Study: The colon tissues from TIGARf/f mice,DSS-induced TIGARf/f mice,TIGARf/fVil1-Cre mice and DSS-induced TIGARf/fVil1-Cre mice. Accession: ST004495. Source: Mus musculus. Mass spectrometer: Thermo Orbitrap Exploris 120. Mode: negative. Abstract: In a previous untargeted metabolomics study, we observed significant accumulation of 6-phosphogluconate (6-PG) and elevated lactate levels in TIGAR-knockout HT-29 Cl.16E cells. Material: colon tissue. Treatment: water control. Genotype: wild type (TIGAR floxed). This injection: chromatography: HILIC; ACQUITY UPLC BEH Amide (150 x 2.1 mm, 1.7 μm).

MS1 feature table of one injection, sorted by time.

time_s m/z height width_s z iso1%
517 116.9286 3.3e5 3 - -
517 78.9593 2.2e5 1 - -
517 119.0170 3.3e5 3 - -
517 120.0316 3.0e5 2 - -
517 115.0037 1.2e5 3 - -
519 116.9286 3.3e5 3 - -
520 120.0316 3.1e5 3 - -
520 119.0170 3.3e5 4 - -
521 143.9915 4.2e5 4 - -
521 140.0119 1.3e5 44 - -
521 115.0037 1.2e5 1 - -
521 83.0251 1.6e5 11 - -
521 119.9470 1.5e5 3 - -
522 116.9286 3.5e5 7 - -
522 116.9725 1.3e5 5 - -
522 119.0170 3.3e5 4 - -
522 101.0244 1.6e5 18 - -
522 115.0037 1.3e5 7 - -
523 120.0316 3.0e5 2 - -
523 118.9926 1.2e5 6 - -
524 78.9590 3.6e5 5 - -
524 119.9470 1.4e5 1 - -
524 168.0431 4.6e5 21 - -
524 78.9590 3.5e5 4 - -
524 73.0295 1.3e5 1 - -
525 89.0244 2.3e5 21 - -
525 242.0799 1.5e5 21 - -
526 120.0316 3.1e5 2 - -
526 582.1179 1.2e5 19 - -
526 73.0295 1.1e5 2 - -
526 116.9288 3.1e5 1 - -
527 119.9470 1.5e5 3 - -
527 119.0170 3.5e5 2 - -
528 78.9590 3.4e5 6 - -
528 120.0316 3.0e5 3 - -
528 118.9926 1.2e5 3 - -
529 119.0170 3.3e5 4 - -
529 83.0251 1.6e5 5 - -
529 96.9696 1.3e5 27 - -
529 73.0295 1.2e5 3 - -
529 119.9470 1.4e5 2 - -
530 116.9286 3.6e5 4 - -
530 118.9926 1.2e5 5 - -
531 115.0037 1.2e5 7 - -
531 101.0244 1.5e5 10 - -
532 120.0316 3.0e5 3 - -
532 143.9915 4.4e5 18 - -
532 119.9470 1.5e5 4 - -
532 119.0170 3.3e5 5 - -
533 83.0251 1.6e5 4 - -
533 116.9286 3.5e5 3 - -
534 611.1445 2.5e5 13 - -
534 96.9696 1.5e5 3 - -
534 119.9470 1.3e5 1 - -
534 305.0687 1.9e5 12 - -
535 118.9926 1.2e5 2 - -
535 73.0295 1.2e5 7 - -
538 83.0251 1.6e5 7 - -
538 94.9806 1.7e5 87 - -
539 116.9725 1.4e5 19 - -
540 116.9286 3.5e5 4 - -
540 101.0244 1.4e5 4 - -
540 85.0043 6.3e5 6 - -
540 118.9926 1.2e5 2 - -
541 143.9914 4.3e5 1 - -
542 73.0295 1.1e5 3 - -
542 83.0250 1.5e5 1 - -
543 96.9696 1.6e5 9 - -
544 119.9470 1.3e5 3 - -
544 116.9725 1.2e5 2 - -
544 94.9806 1.5e5 9 - -
545 83.0251 1.6e5 6 - -
545 89.0244 2.2e5 10 1 6
545 101.0244 1.4e5 8 - -
545 73.0295 1.2e5 3 - -
545 85.0044 5.6e5 1 - -
546 118.9926 1.2e5 7 - -
546 143.9915 4.7e5 5 - -
546 119.0170 3.4e5 10 - -
547 85.0043 5.1e5 3 - -
547 116.9286 3.4e5 6 - -
548 96.9696 1.8e5 6 - -
548 88.9880 1.2e5 30 - -
548 73.0295 1.2e5 3 - -
549 143.9915 4.7e5 4 - -
550 116.9725 1.4e5 4 - -
550 118.9926 1.2e5 3 - -
550 85.0043 5.5e5 4 - -
551 101.0244 1.3e5 1 - -
551 94.9806 1.6e5 2 - -
551 120.0316 3.1e5 6 - -
551 119.9470 1.5e5 11 - -
552 88.9880 1.2e5 17 - -
552 143.9915 4.7e5 5 - -
552 119.0170 3.2e5 6 - -
553 118.9926 1.2e5 2 - -
554 116.9286 3.6e5 8 - -
554 119.0170 3.3e5 1 - -
554 118.9926 1.2e5 3 - -
555 96.9696 1.7e5 3 - -
555 101.0244 1.4e5 12 - -
556 120.0316 3.0e5 2 - -
556 78.9590 2.3e5 40 - -
556 96.9696 1.8e5 5 - -
556 143.9914 4.5e5 1 - -
556 89.0244 2.2e5 3 - -
558 73.0295 1.3e5 12 - -
558 120.0316 3.0e5 4 - -
559 119.0170 3.4e5 5 - -
559 118.9926 1.1e5 2 - -
561 96.9696 1.8e5 2 - -
561 119.0170 3.2e5 2 - -
562 118.9925 1.2e5 1 - -
563 201.0255 6.4e5 201 - -
563 73.0295 1.2e5 4 - -
564 119.0170 3.3e5 5 - -
564 96.9696 2.0e5 4 - -
564 94.9806 1.7e5 13 - -
564 83.0251 1.7e5 7 - -
564 143.9915 4.8e5 12 - -
565 101.0244 1.4e5 12 - -
565 119.9470 1.3e5 2 - -
566 85.0043 6.1e5 12 - -
566 120.0316 3.1e5 5 - -
566 119.9470 1.3e5 1 - -
566 118.9926 1.2e5 3 - -
567 96.9696 1.9e5 2 - -
567 119.9470 1.4e5 1 - -
567 118.9925 1.2e5 1 - -
567 88.9880 1.1e5 2 - -
569 73.0295 1.3e5 6 - -
569 119.0170 3.3e5 3 - -
569 120.0316 3.0e5 2 - -
569 94.9806 1.6e5 5 - -
570 119.9470 1.4e5 7 - -
571 143.9915 4.9e5 7 - -
571 120.0316 3.1e5 5 - -
571 96.9696 2.0e5 3 - -
571 83.0251 1.5e5 2 - -
572 119.0170 3.3e5 2 - -
572 116.9286 3.4e5 7 - -
573 119.0170 3.3e5 2 - -
573 116.9725 1.4e5 39 - -
574 96.9696 2.1e5 5 - -
575 73.0295 1.2e5 9 - -
575 101.0244 1.3e5 3 - -
576 119.9470 1.3e5 2 - -
576 118.9926 1.2e5 8 - -
577 118.9925 1.2e5 3 - -
578 143.9915 4.8e5 3 - -
578 119.0170 3.3e5 10 - -
578 96.9696 2.2e5 2 - -
578 120.0316 3.2e5 10 - -
578 94.9806 1.7e5 8 - -
579 116.9286 3.4e5 3 - -
579 101.0244 1.3e5 7 - -
580 96.9696 2.1e5 2 - -
581 94.9806 1.6e5 3 - -
581 143.9915 4.9e5 8 - -
581 96.9696 2.2e5 3 - -
581 118.9926 1.2e5 3 - -
585 119.0170 3.4e5 1 - -
585 116.9286 3.5e5 6 - -
585 118.9926 1.3e5 10 - -
585 96.9696 2.3e5 5 - -
585 119.9470 1.3e5 10 - -
585 119.0170 3.5e5 5 - -
585 134.0473 1.2e5 91 - -
588 387.0256 1.4e5 230 - -
589 73.0295 1.4e5 4 - -
589 84.9907 1.2e5 41 - -
589 116.9286 3.5e5 4 - -
589 94.9806 1.8e5 11 - -
590 120.0316 2.9e5 2 - -
590 143.9915 5.0e5 4 - -
590 85.0043 6.8e5 2 1 3
591 96.9696 2.4e5 3 - -
592 119.0170 3.2e5 3 - -
592 73.0295 1.3e5 8 - -
593 89.0244 2.1e5 5 - -
593 143.9915 5.0e5 1 1 3
594 119.9470 1.2e5 2 - -
594 96.9696 2.3e5 3 - -
594 94.9806 1.7e5 3 - -
595 143.9914 4.9e5 1 - -
595 85.0043 5.0e5 7 - -
595 119.0170 3.3e5 3 - -
596 143.9915 4.8e5 2 - -
596 83.0251 1.6e5 12 - -
596 78.9590 2.0e5 5 - -
596 119.9470 1.3e5 2 - -
597 118.9925 1.3e5 1 - -
598 116.9286 3.5e5 7 - -
598 119.9470 1.2e5 2 - -
598 119.0170 3.3e5 5 - -
599 116.9286 3.6e5 3 - -
599 96.9696 2.5e5 3 - -
599 94.9806 1.7e5 3 - -
599 119.9469 1.1e5 1 - -
599 120.0316 3.1e5 11 - -
